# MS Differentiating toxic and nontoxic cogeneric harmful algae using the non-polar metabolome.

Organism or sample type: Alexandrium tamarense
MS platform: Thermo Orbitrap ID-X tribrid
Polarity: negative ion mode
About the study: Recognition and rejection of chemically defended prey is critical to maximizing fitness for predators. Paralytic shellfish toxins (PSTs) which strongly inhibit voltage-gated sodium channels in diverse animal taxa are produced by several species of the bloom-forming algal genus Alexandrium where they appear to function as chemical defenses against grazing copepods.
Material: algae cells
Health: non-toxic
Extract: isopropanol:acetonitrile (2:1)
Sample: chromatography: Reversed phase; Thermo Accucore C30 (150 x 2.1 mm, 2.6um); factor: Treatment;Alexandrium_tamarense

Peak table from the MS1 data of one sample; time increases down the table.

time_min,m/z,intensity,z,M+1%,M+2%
3.50,812.485,1.6e5,-,-,-
3.51,730.475,3.7e5,-,-,-
3.51,809.490,2.5e5,-,-,-
3.51,1553.955,2.3e5,-,-,-
3.51,1555.961,1.2e5,-,-,-
3.51,724.573,1.1e5,-,-,-
3.51,805.503,1.1e5,-,-,-
3.52,1366.976,5.2e5,1,84,28
3.52,1027.566,4.1e5,1,71,-
3.52,865.408,3.9e5,1,50,20
3.52,833.553,3.8e5,1,56,-
3.52,1720.987,1.8e5,-,-,-
3.52,1596.093,1.5e5,-,-,-
3.52,1514.997,1.4e5,-,-,-
3.52,815.488,1.1e5,-,-,-
3.52,1450.961,9.9e4,-,-,-
3.52,1110.578,9.8e4,-,-,-
3.53,999.498,5.9e5,1,61,-
3.53,718.498,2.7e5,1,26,-
3.53,1557.989,2.1e5,1,89,-
3.53,1540.014,1.8e5,1,85,-
3.53,1237.779,1.1e5,-,-,-
3.54,957.580,6.3e5,1,70,18
3.54,794.506,6.1e5,1,39,-
3.54,849.585,2.9e5,1,65,-
3.54,1551.064,2.1e5,1,122,-
3.54,763.501,1.7e5,-,-,-
3.55,666.495,2.6e5,-,-,-
3.55,743.511,1.9e5,-,-,-
3.55,739.500,1.4e5,-,-,-
3.56,839.532,6.0e5,1,43,24
3.56,811.464,3.8e5,-,-,-
3.56,975.533,2.9e5,-,-,-
3.56,933.539,1.6e5,1,73,-
3.56,467.423,1.2e5,1,34,-
3.57,1495.059,3.0e5,1,94,43
3.57,639.438,1.6e5,-,-,-
3.57,794.543,1.2e5,1,78,-
3.57,625.422,1.0e5,-,-,-
3.58,972.603,3.0e5,1,55,-
3.59,1634.193,4.4e5,1,105,54
3.59,1764.234,3.4e5,1,104,59
3.59,933.580,2.0e5,1,73,-
3.59,894.588,2.0e5,1,70,33
3.59,313.079,1.9e5,-,-,-
3.59,239.060,1.2e5,-,-,-
3.60,842.561,2.0e5,1,48,-
3.60,1504.150,1.8e5,1,96,53
3.60,764.545,1.7e5,-,-,-
3.60,744.491,1.4e5,-,-,-
3.61,1741.137,1.2e5,1,93,47
3.62,731.487,4.3e5,1,52,11
3.62,1629.128,2.1e5,1,129,69
3.62,766.524,1.3e5,1,35,-
3.62,743.487,3.0e5,-,-,-
3.62,1499.086,1.7e5,1,96,64
3.63,905.544,3.8e5,1,57,20
3.63,1606.033,1.5e5,1,123,57
3.63,1494.025,1.2e5,1,117,-
3.63,697.449,1.1e5,-,-,-
3.64,999.498,4.1e5,1,64,18
3.64,804.584,2.1e5,1,57,-
3.64,971.554,1.5e5,1,55,-
3.65,759.482,4.0e5,1,15,31
3.65,883.488,3.8e5,1,59,-
3.65,660.461,2.4e5,1,42,-
3.65,986.504,2.1e5,1,27,-
3.65,902.586,1.9e5,1,42,-
3.65,786.501,1.2e5,-,-,-
3.65,1051.491,9.8e4,1,80,-
3.66,806.542,3.2e5,1,60,-
3.66,801.516,2.5e5,1,47,-
3.66,696.542,2.4e5,1,41,-
3.66,433.263,2.4e5,-,-,-
3.66,760.486,1.8e5,-,-,-
3.66,951.599,1.3e5,1,50,-
3.66,341.004,1.3e5,-,-,-
3.66,618.474,1.1e5,-,-,-
3.66,933.567,1.0e5,-,-,-
3.66,495.029,1.0e5,-,-,-
3.66,497.025,9.9e4,-,-,-
3.66,821.554,9.7e4,-,-,-
3.67,701.500,3.0e5,1,42,-
3.67,1259.701,1.9e5,1,69,36
3.67,469.030,1.0e5,-,-,-
3.68,919.558,5.3e5,1,66,29
3.68,299.099,2.9e5,-,-,-
3.68,949.507,2.2e5,1,61,26
3.68,723.465,1.9e5,1,53,-
3.68,811.464,1.7e5,1,45,-
3.68,916.595,1.5e5,-,-,-
3.68,467.422,1.3e5,-,-,-
3.68,789.530,1.3e5,1,42,-
3.68,1633.079,1.1e5,1,121,-
3.68,291.008,9.9e4,-,-,-
3.69,1045.576,2.8e5,1,59,-
3.69,897.642,2.3e5,1,38,-
3.69,958.612,2.0e5,-,-,-
3.69,455.422,1.4e5,-,-,-
3.69,662.500,1.3e5,-,-,-
